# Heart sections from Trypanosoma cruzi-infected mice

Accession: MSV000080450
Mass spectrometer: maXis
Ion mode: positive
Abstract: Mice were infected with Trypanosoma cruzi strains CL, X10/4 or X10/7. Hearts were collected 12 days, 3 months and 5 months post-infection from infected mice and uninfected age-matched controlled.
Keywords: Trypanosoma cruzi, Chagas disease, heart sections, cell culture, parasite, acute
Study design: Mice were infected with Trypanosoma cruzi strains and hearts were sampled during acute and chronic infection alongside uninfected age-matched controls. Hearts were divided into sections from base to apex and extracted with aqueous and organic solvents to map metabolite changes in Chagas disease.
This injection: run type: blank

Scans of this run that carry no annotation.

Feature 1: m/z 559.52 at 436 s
dominant: [559.52]
major: [559.38]
minor: [214.99, 222.96, 229.00, 265.01, 458.22, 515.32, 559.45]
trace: [80.95, 90.98, 124.08, 132.99, 150.05, 185.11, 201.02, 213.02, 213.13, 215.02, 226.95, 242.05, 282.28, 307.89, 344.06, 351.10, 357.19, 389.25, 537.37]

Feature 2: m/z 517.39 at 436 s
dominant: [213.01, 229.00]
major: [179.00, 180.98, 195.00, 197.01, 198.99, 210.99, 214.01, 214.99, 217.00, 231.02, 233.00, 247.01, 515.36]
minor: [196.98, 197.98, 198.01, 199.01, 215.99, 229.07, 230.00, 235.01, 243.04, 246.92, 249.01, 313.12, 517.33]

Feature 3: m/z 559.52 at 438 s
dominant: [559.52]
major: [515.31]
minor: [116.95, 139.08, 140.97, 174.94, 183.02, 199.00, 214.98, 247.24, 253.63, 263.88, 273.14, 347.14, 379.05, 457.28, 503.01, 557.34, 559.38, 559.42]
trace: [180.97, 187.08, 203.14, 333.12, 517.38, 523.90, 526.07, 526.61]

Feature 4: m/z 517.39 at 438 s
dominant: [195.00, 197.01, 198.99, 213.01, 229.00, 233.00, 247.01]
major: [144.98, 164.99, 179.00, 180.98, 183.00, 196.98, 198.02, 198.69, 210.99, 214.98, 215.01, 215.99, 217.00, 230.00, 231.01, 232.02, 285.08, 515.33, 517.33, 517.39]
minor: [108.98]

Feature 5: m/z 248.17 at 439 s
dominant: [124.09]
major: [107.06, 148.09]
minor: [83.06, 125.09, 248.17]

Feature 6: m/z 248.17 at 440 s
dominant: [124.09]
major: [83.06]
minor: [125.09, 148.09, 149.09, 165.12]

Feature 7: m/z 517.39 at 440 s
dominant: [197.01, 198.99, 213.01, 229.00, 247.01]
major: [195.00, 196.00, 196.98, 197.98, 214.99, 217.00, 231.03, 233.00, 295.14, 515.35, 517.38]
minor: [96.54, 164.99, 179.00, 184.89, 197.12, 198.01, 198.12, 210.99, 214.01, 230.01, 248.99, 411.28]

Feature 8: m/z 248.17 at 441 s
dominant: [124.09]
minor: [83.06, 121.10, 125.09, 131.06, 148.09, 150.07, 165.12, 189.11, 248.17]

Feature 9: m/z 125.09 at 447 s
dominant: [83.06]
major: [84.05, 107.06, 125.09]
minor: [116.97]

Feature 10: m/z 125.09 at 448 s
dominant: [83.06, 125.09]
major: [84.05, 107.06]
minor: [79.06, 82.94, 100.95, 106.07, 116.97, 125.12]

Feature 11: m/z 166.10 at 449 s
dominant: [124.09]
major: [83.06]
minor: [107.06, 122.09, 123.09, 124.05, 125.07, 166.10, 166.14]

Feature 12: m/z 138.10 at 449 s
dominant: [138.10]
major: [95.06]
minor: [81.05, 97.06, 97.08, 110.06, 121.08, 138.08, 138.15]

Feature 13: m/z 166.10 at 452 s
dominant: [124.09]
major: [83.06]
minor: [107.06, 125.07, 125.09, 148.09, 166.10]

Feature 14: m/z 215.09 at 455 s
dominant: [215.09]
major: [93.05, 119.06, 134.08, 146.04, 147.04, 160.12, 171.09, 215.14]
minor: [90.90, 112.11, 121.03, 124.95, 126.92, 129.05, 130.07, 131.06, 133.93, 146.94, 151.15, 151.94, 155.07, 162.07, 173.11, 175.11, 192.93, 200.11, 201.12]

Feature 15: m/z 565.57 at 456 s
dominant: [282.28, 310.31]
major: [311.31]
minor: [281.30, 283.28, 299.31, 309.33, 327.34, 565.57]

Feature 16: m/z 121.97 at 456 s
dominant: [121.97]
major: [98.95]
minor: [79.05, 108.07, 108.95, 118.97, 121.89, 122.11]
trace: [100.38, 108.09]

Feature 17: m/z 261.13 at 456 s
dominant: [261.13]
major: [145.07, 199.08]
minor: [147.09, 160.12, 161.05, 172.05, 173.11, 174.11, 179.13, 201.48, 207.08]

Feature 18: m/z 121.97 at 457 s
dominant: [121.97]
major: [80.94, 83.06, 98.95, 122.07]
minor: [82.05, 82.06, 94.07, 96.05, 106.05, 122.02]

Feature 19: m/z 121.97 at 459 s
dominant: [121.97]
major: [80.94, 83.06]
minor: [82.15, 94.05, 98.96, 99.01, 104.05, 106.06, 108.95, 122.07, 122.10]

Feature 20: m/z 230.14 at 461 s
dominant: [230.14]
major: [93.06, 148.09]
minor: [80.05, 95.02, 107.06, 124.08, 125.07, 131.06, 132.07, 144.06, 149.07, 152.11, 172.08, 173.11, 189.11, 190.12, 201.13, 213.12, 230.11]

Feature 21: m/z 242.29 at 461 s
dominant: [242.29]
major: [113.02, 129.05]
minor: [77.01, 80.95, 89.70, 91.06, 93.04, 96.08, 98.11, 111.04, 120.03, 121.03, 125.56, 130.04, 133.98, 134.08, 145.04, 147.05, 156.06, 160.09, 161.11, 199.10, 200.09, 223.16, 225.16, 229.16, 242.15]

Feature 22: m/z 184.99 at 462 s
dominant: [116.97]
major: [75.95, 117.98, 118.97, 135.99, 159.09]
minor: [85.05, 86.94, 88.60, 117.08, 118.94, 119.85, 137.99, 138.09, 158.07, 163.96, 170.07]

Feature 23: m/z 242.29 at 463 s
dominant: [242.29]
major: [107.84, 129.05]
minor: [75.03, 85.10, 95.01, 95.06, 102.02, 103.04, 113.02, 116.95, 128.57, 131.03, 138.74, 145.04, 147.04, 169.07, 174.10, 196.06, 205.12, 213.11, 228.13, 242.17]
trace: [111.04, 130.05, 174.04, 175.11, 207.13]

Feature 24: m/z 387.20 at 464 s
dominant: [387.20]
major: [133.09]
minor: [80.95, 82.95, 101.03, 111.05, 144.10, 159.10, 169.44, 186.86, 245.09, 317.07, 340.55, 341.19, 341.50, 341.61, 385.26]

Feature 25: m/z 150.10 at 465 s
dominant: [91.05, 110.08]
major: [82.07, 95.06, 96.05, 109.08, 132.07, 150.06, 150.09, 150.11, 150.13]
minor: [81.07, 108.91, 109.14, 110.06, 122.06, 122.08, 135.08, 149.98]

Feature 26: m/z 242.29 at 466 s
dominant: [242.29]
major: [113.02, 129.05]
minor: [85.10, 95.00, 101.96, 107.06, 109.04, 111.04, 114.02, 114.96, 115.01, 119.09, 120.06, 121.05, 133.02, 144.06, 145.05, 155.05, 158.07, 159.07, 175.11, 199.09, 204.09, 211.13, 218.08, 242.14, 242.18]

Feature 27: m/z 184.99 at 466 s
dominant: [116.97]
major: [117.98]
minor: [75.94, 86.10, 87.09, 93.96, 101.07, 102.96, 103.94, 105.05, 117.96, 118.98, 119.01, 120.97, 134.99, 136.00, 136.98, 142.16, 143.96, 185.11]

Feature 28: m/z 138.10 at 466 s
dominant: [138.10]
major: [80.05, 83.06, 84.94, 94.07, 121.05]
minor: [81.06, 94.95, 97.08, 109.08, 121.09, 123.08, 123.12, 124.08]

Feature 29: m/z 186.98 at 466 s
dominant: [118.97, 119.98]
major: [78.95, 98.97, 103.05, 135.06, 149.10, 187.09]
minor: [128.96, 129.97, 134.08, 135.99, 142.07, 157.09, 158.89, 171.99, 173.09]

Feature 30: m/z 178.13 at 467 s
dominant: [91.06]
major: [79.06, 92.06, 96.09, 118.07, 118.97, 123.09, 126.07, 132.06, 135.93, 136.09, 137.07, 160.09, 178.13]
minor: [82.06, 94.90, 106.04, 119.05, 135.10, 138.08, 140.06, 149.11, 153.94, 154.00]

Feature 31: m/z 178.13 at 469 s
dominant: [91.06]
major: [81.05, 98.08, 105.04, 119.05, 123.10, 150.11, 159.07, 163.14, 178.12]
minor: [82.05, 92.05, 93.05, 93.06, 96.08, 103.05, 120.08, 122.10, 122.91, 124.10, 126.87, 135.07, 136.06, 161.07, 162.08, 164.37]

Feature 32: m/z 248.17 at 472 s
dominant: [124.09]
major: [107.06]
minor: [81.04, 83.06, 125.09, 148.09, 165.12, 191.12, 206.14, 248.17]

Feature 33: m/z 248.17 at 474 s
dominant: [124.09]
major: [107.06]
minor: [79.03, 83.06, 125.09, 148.09, 149.07, 165.12, 189.11]

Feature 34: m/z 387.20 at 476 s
dominant: [387.20, 387.24]
major: [82.95, 116.50, 141.99, 187.00, 198.15, 201.12, 231.07, 385.26, 385.30]
minor: [80.95, 90.98, 137.01, 171.02, 232.06, 261.10, 283.15, 385.23]

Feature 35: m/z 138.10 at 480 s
dominant: [138.11]
major: [80.05, 93.05, 97.08]
minor: [81.06, 93.07, 96.08, 96.90, 108.08, 110.96, 116.97, 121.04, 121.08, 121.09, 123.09]

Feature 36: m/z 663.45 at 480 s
dominant: [327.08, 383.14, 439.20, 495.27, 551.33]
major: [147.12, 251.05, 440.21, 496.27, 552.33, 607.39]
minor: [87.05, 91.06, 109.07, 133.10, 138.07, 158.11, 228.10, 244.08, 248.06, 300.84, 314.19, 328.08, 363.18, 384.14, 608.39, 661.50, 663.45]

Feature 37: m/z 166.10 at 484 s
dominant: [124.09]
major: [83.06, 166.10]
minor: [84.05, 98.06, 107.06, 122.07, 123.10, 125.09, 147.09, 148.09, 166.14]

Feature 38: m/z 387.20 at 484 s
dominant: [387.20]
major: [80.95, 385.26, 387.24]
minor: [84.96, 85.04, 132.99, 135.00, 136.11, 156.03, 162.13, 176.03, 197.09, 208.09, 317.01, 341.19, 341.24]
trace: [341.15]

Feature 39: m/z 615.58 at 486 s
dominant: [615.58]
minor: [80.95, 87.05, 90.98, 107.97]
trace: [82.94, 88.05, 140.96, 165.05, 168.08, 170.03, 180.11, 184.88, 185.01, 199.09, 207.00, 242.94, 316.04, 331.11, 335.86, 371.17, 533.00, 573.03, 594.41, 612.39, 613.37, 613.65, 615.20]

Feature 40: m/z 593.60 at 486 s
dominant: [310.31]
major: [311.31]
minor: [309.33, 327.34, 593.61]

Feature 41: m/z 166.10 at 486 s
dominant: [124.09]
major: [83.06]
minor: [84.04, 95.06, 107.06, 123.06, 123.08, 148.09, 166.09]

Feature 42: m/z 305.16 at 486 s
dominant: [80.95, 305.16]
major: [88.18, 91.06, 110.07, 169.32, 303.14]
minor: [84.04, 144.97, 152.08, 174.57, 175.08, 238.15, 257.09, 279.96, 303.09]

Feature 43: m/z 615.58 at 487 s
dominant: [615.58]
major: [87.04, 227.13, 559.51]
minor: [82.95, 87.03, 105.01, 115.08, 135.98, 145.08, 161.08, 168.08, 184.98, 192.03, 201.02, 218.08, 253.18, 256.00, 341.21, 387.24, 407.07, 425.21, 525.86, 527.95, 565.38, 571.47, 612.64, 615.25]

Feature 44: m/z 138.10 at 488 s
dominant: [138.10]
major: [80.05, 93.05, 97.08, 109.95, 121.08, 122.08]
minor: [82.07, 84.94, 93.07, 95.09, 96.07, 98.07, 107.06, 109.07, 121.16, 121.19, 123.07, 137.97, 138.03]

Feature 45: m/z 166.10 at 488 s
dominant: [124.09]
major: [83.06, 166.10]
minor: [84.05, 107.06, 109.09, 123.08, 123.09, 125.07, 125.09, 148.09]

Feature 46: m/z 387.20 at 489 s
dominant: [341.19, 387.20]
major: [385.29, 387.28]
minor: [80.95, 109.35, 110.04, 121.95, 147.12, 204.18, 224.90, 270.93, 283.15, 288.23, 385.23, 387.35]

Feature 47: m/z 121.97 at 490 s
dominant: [121.97]
major: [82.07, 98.95]
minor: [81.04, 83.06, 94.07, 103.96, 107.06, 108.94, 122.07, 122.10]
trace: [108.07]

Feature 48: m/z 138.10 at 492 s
dominant: [138.11]
major: [95.06, 96.08]
minor: [80.95, 96.03, 96.95, 97.08, 98.07, 103.05, 109.04, 109.08, 109.96, 110.01, 110.10, 111.94, 120.06, 123.09, 137.92, 137.97, 138.19]

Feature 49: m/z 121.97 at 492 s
dominant: [121.97]
major: [122.10]
minor: [79.06, 80.05, 80.94, 82.05, 98.96, 122.08]

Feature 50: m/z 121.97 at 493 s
dominant: [121.97]
major: [80.94]
minor: [81.05, 82.07, 93.06, 95.06, 98.95, 99.96, 101.45, 105.05, 108.07, 122.01, 122.08]
trace: [117.96, 121.85, 122.14, 122.20]

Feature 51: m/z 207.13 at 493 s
dominant: [83.06, 148.09, 150.07, 165.12]
major: [84.05, 108.07, 124.09, 125.08, 126.09, 142.07, 149.13, 163.09, 166.12]
minor: [81.04, 122.07, 135.96, 136.97, 147.06, 147.88, 148.31, 149.08, 149.09, 164.12, 165.21, 165.23, 166.10, 190.10]
